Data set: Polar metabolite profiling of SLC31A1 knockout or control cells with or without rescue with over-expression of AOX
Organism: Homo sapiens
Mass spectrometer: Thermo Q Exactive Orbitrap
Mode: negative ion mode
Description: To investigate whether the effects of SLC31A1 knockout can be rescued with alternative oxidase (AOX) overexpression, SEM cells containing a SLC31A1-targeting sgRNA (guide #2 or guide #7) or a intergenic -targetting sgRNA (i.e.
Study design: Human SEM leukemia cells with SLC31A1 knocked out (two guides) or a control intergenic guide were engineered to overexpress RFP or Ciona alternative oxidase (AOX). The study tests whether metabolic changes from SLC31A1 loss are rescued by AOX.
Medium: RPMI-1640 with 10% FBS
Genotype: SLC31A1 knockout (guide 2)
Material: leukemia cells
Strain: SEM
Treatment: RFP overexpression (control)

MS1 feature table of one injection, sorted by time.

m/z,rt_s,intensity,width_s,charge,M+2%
184.986,666,2.4e5,17,-,-
119.003,666,1.3e5,6,-,-
295.031,666,1.2e5,9,-,-
245.994,666,1.2e5,8,-,-
138.002,666,1.2e5,47,-,-
285.073,667,1.5e5,10,1,-
138.986,667,1.3e6,6,-,-
334.011,667,1.2e6,12,-,-
115.004,667,1.1e6,28,-,-
87.009,667,8.6e5,11,-,-
149.009,667,8.6e5,12,-,-
364.992,667,7.2e5,3,1,-
228.997,667,7.2e5,36,-,-
350.976,667,4.8e5,3,-,-
291.017,667,4.4e5,9,-,-
146.046,667,3.6e5,6,-,-
381.049,667,3.5e5,3,-,-
161.026,667,3.5e5,6,-,-
197.978,667,3.5e5,14,-,-
263.022,667,3.1e5,11,1,-
391.033,667,3.1e5,3,-,-
164.057,667,2.8e5,6,-,-
276.988,667,2.6e5,3,-,-
168.991,667,2.4e5,5,-,-
177.029,667,2.3e5,8,-,-
349.022,667,2.3e5,4,-,-
557.083,667,2.2e5,14,1,-
154.003,667,2.1e5,17,-,-
458.903,667,2.0e5,3,-,-
392.016,667,2.0e5,5,-,-
206.031,667,1.9e5,14,-,-
304.996,667,1.7e5,3,-,-
233.011,667,1.7e5,5,-,-
172.958,667,1.6e5,17,-,-
181.992,667,1.5e5,35,-,-
127.999,667,1.5e5,55,-,-
135.056,667,1.5e5,73,-,-
198.061,667,1.4e5,23,-,-
201.004,667,1.3e5,17,-,-
260.993,667,1.3e5,6,-,-
319.012,667,1.1e5,5,-,-
537.055,667,1.0e5,6,-,-
154.985,667,1.0e5,6,-,-
107.991,667,9.9e4,32,-,-
197.999,667,9.6e4,6,-,-
525.054,667,9.0e4,11,-,-
123.056,667,8.7e4,34,-,-
242.176,667,8.4e4,20,-,-
154.048,667,8.4e4,24,-,-
159.030,667,8.1e4,11,-,-
435.115,667,8.0e4,25,-,-
303.017,667,8.0e4,9,-,-
381.038,667,8.0e4,12,-,-
555.066,667,7.7e4,23,-,-
460.901,667,7.7e4,5,-,-
426.043,667,7.6e4,11,-,-
259.023,667,7.5e4,14,-,-
326.974,667,7.5e4,5,-,-
468.067,669,2.7e5,13,-,-
343.032,669,4.5e5,18,1,-
246.991,669,4.3e5,9,-,-
365.018,669,2.1e5,6,-,-
262.026,669,1.1e5,11,-,-
406.044,669,1.0e5,13,-,-
319.068,669,1.0e5,11,-,-
290.021,669,1.0e5,10,-,-
129.092,669,8.8e4,38,-,-
101.005,669,7.5e4,9,-,-
403.015,670,1.8e5,12,-,-
340.061,670,7.6e4,14,-,-
235.046,672,2.0e5,16,-,-
78.959,672,1.7e5,9,-,-
197.913,672,1.1e5,23,-,-
153.946,672,8.5e4,34,-,-
135.045,672,7.8e4,9,-,-
402.012,673,1.5e6,14,-,-
426.070,673,3.1e5,23,-,-
265.057,673,2.9e5,15,1,-
365.036,673,2.5e5,14,1,-
168.981,673,2.4e5,11,-,-
395.027,673,1.5e5,12,-,-
523.074,673,1.2e5,18,-,-
140.035,673,1.0e5,38,-,-
157.051,673,9.2e4,11,-,-
101.061,673,8.5e4,18,-,-
239.004,673,8.1e4,23,-,-
483.044,675,4.5e5,10,1,-
291.053,675,1.7e5,17,-,-
365.038,675,1.6e5,11,1,-
495.044,675,1.2e5,9,-,-
482.047,675,1.2e5,8,-,-
404.029,675,9.4e4,28,-,-
87.009,675,6.8e5,6,-,-
198.986,675,2.9e5,54,-,-
115.040,675,1.2e5,63,-,-
229.977,675,1.1e5,34,-,-
135.073,675,1.0e5,12,-,-
87.045,675,9.6e4,11,-,-
114.056,675,9.0e4,18,-,-
157.014,675,8.3e4,18,-,-
